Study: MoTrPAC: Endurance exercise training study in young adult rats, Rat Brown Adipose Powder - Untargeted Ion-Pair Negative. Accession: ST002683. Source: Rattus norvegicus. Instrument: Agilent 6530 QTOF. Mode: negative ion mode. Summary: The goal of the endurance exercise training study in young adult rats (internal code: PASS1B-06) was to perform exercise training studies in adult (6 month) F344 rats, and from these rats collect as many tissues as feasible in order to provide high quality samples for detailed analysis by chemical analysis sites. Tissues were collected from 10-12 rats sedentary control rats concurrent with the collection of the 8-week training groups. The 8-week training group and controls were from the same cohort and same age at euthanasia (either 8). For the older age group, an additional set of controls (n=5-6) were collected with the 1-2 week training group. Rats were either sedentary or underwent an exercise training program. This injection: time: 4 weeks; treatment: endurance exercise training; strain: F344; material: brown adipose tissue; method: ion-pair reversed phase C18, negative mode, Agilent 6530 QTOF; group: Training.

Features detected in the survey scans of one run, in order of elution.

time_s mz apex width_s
393 220.986 2.3e3 10
394 316.980 6.8e3 15
394 200.955 6.6e3 8
394 387.010 4.8e3 6
394 236.971 4.0e3 14
394 346.296 3.6e3 17
394 490.994 3.5e3 14
394 318.975 3.1e3 16
394 393.017 2.7e3 13
394 428.994 2.5e3 13
394 771.049 2.5e3 7
394 495.059 2.2e3 4
394 138.980 2.2e3 9
394 377.056 2.2e3 6
395 341.025 1.1e4 13
395 281.005 9.4e3 7
395 571.044 8.4e3 6
395 807.082 7.1e3 7
395 563.017 6.7e3 7
395 579.074 5.5e3 6
395 831.073 5.4e3 6
395 438.995 5.2e3 12
395 555.084 4.7e3 6
395 190.973 4.5e3 8
395 363.012 4.4e3 9
395 1061.090 4.1e3 5
395 654.979 3.7e3 8
395 669.016 3.6e3 7
395 853.056 3.4e3 6
395 364.968 3.2e3 8
395 951.032 3.0e3 5
395 469.005 2.9e3 10
395 1113.085 2.9e3 5
395 385.003 2.7e3 7
395 524.069 2.6e3 4
395 484.976 2.6e3 8
395 1091.098 2.5e3 4
395 578.985 2.4e3 9
395 194.939 2.4e3 14
395 242.965 2.3e3 7
395 454.967 2.3e3 11
395 394.958 2.2e3 9
396 823.045 1.2e4 6
396 639.010 1.1e4 7
396 547.054 1.0e4 6
396 660.993 9.5e3 8
396 921.022 8.1e3 6
396 1083.074 5.6e3 5
396 943.004 5.5e3 7
396 758.970 4.7e3 7
396 476.957 4.5e3 11
396 829.066 4.3e3 5
396 557.002 4.2e3 12
396 1105.055 4.1e3 5
396 319.041 3.9e3 9
396 817.029 3.8e3 6
396 645.028 3.2e3 6
396 936.989 3.1e3 6
396 531.090 3.0e3 4
396 899.023 2.9e3 6
396 774.937 2.9e3 9
396 958.975 2.6e3 7
396 667.015 2.4e3 7
396 915.005 2.4e3 5
396 1067.106 2.4e3 5
396 839.012 2.4e3 7
396 640.962 2.3e3 7
397 543.096 8.3e3 6
397 283.068 7.3e3 7
397 1040.982 3.9e3 6
397 881.038 3.2e3 13
397 498.939 3.1e3 12
397 761.087 2.9e3 5
397 887.058 2.8e3 4
397 507.076 2.6e3 5
397 949.022 2.6e3 5
397 927.039 2.5e3 4
397 436.945 2.4e3 9
397 116.051 2.3e3 4
397 878.930 2.2e3 7
397 783.069 2.2e3 5
398 429.154 6.0e3 5
398 780.955 5.0e3 8
398 407.173 4.7e3 6
398 315.097 4.0e3 6
398 767.104 3.8e3 5
398 501.061 3.7e3 6
398 599.033 3.6e3 6
398 391.082 3.0e3 5
398 682.978 2.5e3 5
398 561.079 2.3e3 5
398 718.984 2.2e3 4
399 285.086 1.1e4 7
399 361.072 9.6e3 7
399 130.944 7.8e3 13
399 443.075 7.5e3 6
399 323.042 5.6e3 6
399 300.039 4.3e3 13
399 196.895 4.0e3 10
399 505.141 3.9e3 4
399 301.055 3.8e3 6
399 605.050 3.7e3 6
399 583.060 2.8e3 7
399 374.986 2.8e3 7
399 367.089 2.7e3 5
400 381.009 6.1e3 12
400 141.017 5.4e3 14
400 379.043 4.8e3 8
400 423.014 4.1e3 10
400 399.026 3.7e3 8
400 385.050 3.7e3 5
400 132.924 3.2e3 12
400 445.010 2.9e3 13
400 99.926 2.7e3 11
400 520.997 2.4e3 11
401 461.047 3.8e3 11
401 417.009 2.9e3 6
401 324.087 2.4e3 5
402 350.978 9.4e3 4
402 484.959 6.0e3 4
402 550.995 5.5e3 4
402 647.014 5.3e3 4
402 437.056 3.7e3 7
402 477.015 3.4e3 5
402 478.946 2.8e3 10
402 841.007 2.8e3 4
402 457.052 2.6e3 5
402 366.953 2.2e3 7
402 470.999 2.2e3 9
403 386.985 9.9e3 10
403 819.027 9.3e3 7
403 713.048 7.6e3 6
403 656.974 5.5e3 11
403 907.044 4.3e3 4
403 641.000 4.3e3 6
403 178.885 3.9e3 12
403 834.993 3.6e3 4
403 723.007 3.1e3 5
403 403.040 3.0e3 5
403 850.969 2.7e3 10
403 672.941 2.7e3 12
403 560.951 2.7e3 16
403 529.006 2.5e3 7
404 328.997 6.8e3 13
404 1079.057 5.0e3 5
404 1007.009 5.0e3 5
404 885.061 4.8e3 6
404 813.012 4.2e3 5
404 1022.983 4.1e3 11
404 822.972 4.1e3 9
404 650.959 3.5e3 8
404 1002.999 3.1e3 4
404 1073.038 2.6e3 5
404 1104.987 2.6e3 6
404 570.282 2.5e3 8
404 910.988 2.3e3 4
405 918.992 1.2e4 7
405 253.010 1.1e4 13
405 634.993 1.1e4 7
405 914.983 1.1e4 5
405 742.968 9.7e3 6
405 1108.978 9.4e3 5
405 1179.021 8.9e3 5
405 250.974 8.3e3 6
405 746.978 7.9e3 8
405 985.024 7.8e3 6
405 1185.035 7.1e3 6
405 1016.970 5.8e3 7
405 1163.055 5.2e3 6
405 400.938 4.9e3 6
405 994.986 4.5e3 6
405 1083.988 4.5e3 5
405 1188.984 4.0e3 6
405 1196.993 3.6e3 4
405 464.914 3.5e3 5
405 253.047 3.0e3 6
405 666.058 3.0e3 6
405 764.950 3.0e3 6
405 642.914 2.9e3 6
405 840.945 2.6e3 5
405 472.904 2.3e3 4
405 639.916 2.3e3 5
406 570.955 1.1e4 7
406 286.948 8.7e3 9
406 828.989 8.5e3 7
406 925.007 8.0e3 8
406 1112.985 6.8e3 7
406 470.901 6.3e3 6
406 341.007 6.2e3 7
406 936.962 5.3e3 5
406 574.964 5.0e3 9
406 1130.959 4.8e3 8
406 468.900 4.8e3 7
406 1194.997 4.3e3 7
406 1001.002 4.3e3 5
406 380.975 4.0e3 5
406 288.943 3.9e3 8
406 467.902 3.7e3 6
406 469.903 3.4e3 5
406 1034.942 3.3e3 5
